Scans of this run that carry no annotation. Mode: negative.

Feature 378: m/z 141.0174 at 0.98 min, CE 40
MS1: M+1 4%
56.896:9 59.014:100 122.003:10

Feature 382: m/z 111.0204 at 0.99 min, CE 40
59.075:30 92.074:35 111.020:100

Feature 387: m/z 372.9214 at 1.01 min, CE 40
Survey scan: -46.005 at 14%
54.862:11 59.014:100 69.139:12 99.542:13 113.741:14 193.964:17 236.972:25

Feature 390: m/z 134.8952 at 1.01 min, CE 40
51.544:3 71.706:3 75.682:3 99.926:4 117.573:3 134.895:100

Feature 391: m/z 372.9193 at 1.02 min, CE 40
59.014:100 236.973:28 260.851:18 330.910:22

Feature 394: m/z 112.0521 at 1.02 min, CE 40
77.293:8 109.240:9 112.052:100

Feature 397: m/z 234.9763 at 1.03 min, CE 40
59.014:100 148.940:3 191.984:3 207.953:4 234.976:3

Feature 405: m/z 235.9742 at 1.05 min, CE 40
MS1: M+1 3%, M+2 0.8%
59.014:100 191.985:8 208.951:3 235.974:5

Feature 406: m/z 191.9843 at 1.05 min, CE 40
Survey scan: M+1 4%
59.014:100 107.927:8 149.938:3

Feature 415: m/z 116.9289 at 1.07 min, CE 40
99.926:34 100.926:1 116.929:100

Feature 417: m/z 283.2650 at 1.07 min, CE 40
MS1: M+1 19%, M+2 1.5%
78.959:1 283.265:100

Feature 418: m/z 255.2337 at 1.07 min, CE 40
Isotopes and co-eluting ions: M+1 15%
255.150:1 255.234:100 255.299:2

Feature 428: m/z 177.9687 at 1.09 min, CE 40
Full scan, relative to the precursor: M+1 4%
59.014:100 90.924:3 91.932:2 151.954:3

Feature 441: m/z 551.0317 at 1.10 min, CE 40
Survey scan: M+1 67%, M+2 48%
73.068:37 144.913:41 262.088:40 302.289:100 359.006:42 543.312:42

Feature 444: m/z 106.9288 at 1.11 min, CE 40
89.926:100 90.924:14 106.928:5

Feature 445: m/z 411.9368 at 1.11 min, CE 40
58.045:60 59.014:85 143.042:68 214.867:66 235.975:100

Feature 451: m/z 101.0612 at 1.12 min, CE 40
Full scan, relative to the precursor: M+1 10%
51.932:3 101.061:100

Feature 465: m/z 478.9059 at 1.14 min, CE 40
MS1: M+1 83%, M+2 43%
52.034:40 170.979:45 243.288:47 296.973:45 302.278:94 302.311:59 352.214:46 374.893:100

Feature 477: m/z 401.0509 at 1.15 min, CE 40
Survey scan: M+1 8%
78.959:34 96.960:100 100.058:7 123.012:7 131.016:9 215.150:9 249.045:12 302.292:10 329.008:11

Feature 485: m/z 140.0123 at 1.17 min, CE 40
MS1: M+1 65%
59.014:7 78.959:100

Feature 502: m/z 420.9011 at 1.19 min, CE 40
78.959:100 96.969:15 124.008:91 154.013:12 168.029:12 273.973:16 282.930:14 297.964:9 314.343:9 362.143:9

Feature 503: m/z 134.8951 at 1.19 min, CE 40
72.993:1 75.009:4 99.926:5 134.895:100

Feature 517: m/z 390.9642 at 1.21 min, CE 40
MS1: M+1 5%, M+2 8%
78.959:4 79.957:5 92.928:2 96.970:2 124.008:100 168.028:4 243.967:9 271.005:15

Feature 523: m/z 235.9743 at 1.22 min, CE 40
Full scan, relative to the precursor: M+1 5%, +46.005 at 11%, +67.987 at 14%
59.014:100 124.008:8 154.012:8 191.984:8 208.951:2 235.974:5

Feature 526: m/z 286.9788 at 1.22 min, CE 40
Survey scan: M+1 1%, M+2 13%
78.959:3 79.958:12 124.008:100 132.031:2

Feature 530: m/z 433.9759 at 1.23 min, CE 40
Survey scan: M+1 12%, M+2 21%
78.959:3 79.958:8 86.105:2 92.928:6 124.008:100 145.062:3 271.005:22

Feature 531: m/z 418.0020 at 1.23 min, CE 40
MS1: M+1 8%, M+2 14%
52.904:2 78.959:5 79.958:5 124.008:100 129.901:3 165.175:2 168.029:3 271.005:21 302.290:5 353.908:3

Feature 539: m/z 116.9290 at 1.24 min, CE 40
59.014:1 73.030:1 74.025:1 99.926:32 100.926:1 116.929:100

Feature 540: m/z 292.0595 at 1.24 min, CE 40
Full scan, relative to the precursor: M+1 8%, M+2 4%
79.958:10 124.008:100 145.062:8 292.059:4

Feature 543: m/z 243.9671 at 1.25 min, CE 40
78.959:7 79.958:11 88.041:3 96.970:4 99.926:32 124.008:100 132.031:11 168.028:5 173.963:5 243.968:4

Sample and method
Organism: Mus musculus
Acquired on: Thermo Q Exactive HF hybrid Orbitrap
Study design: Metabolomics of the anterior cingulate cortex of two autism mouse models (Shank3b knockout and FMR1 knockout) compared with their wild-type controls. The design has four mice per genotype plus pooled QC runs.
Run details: material: anterior cingulate cortex; strain: FVB129 (wild-type control for FMR1); genotype: wild type; sample source: Anterior Cingulate Cortex
Title: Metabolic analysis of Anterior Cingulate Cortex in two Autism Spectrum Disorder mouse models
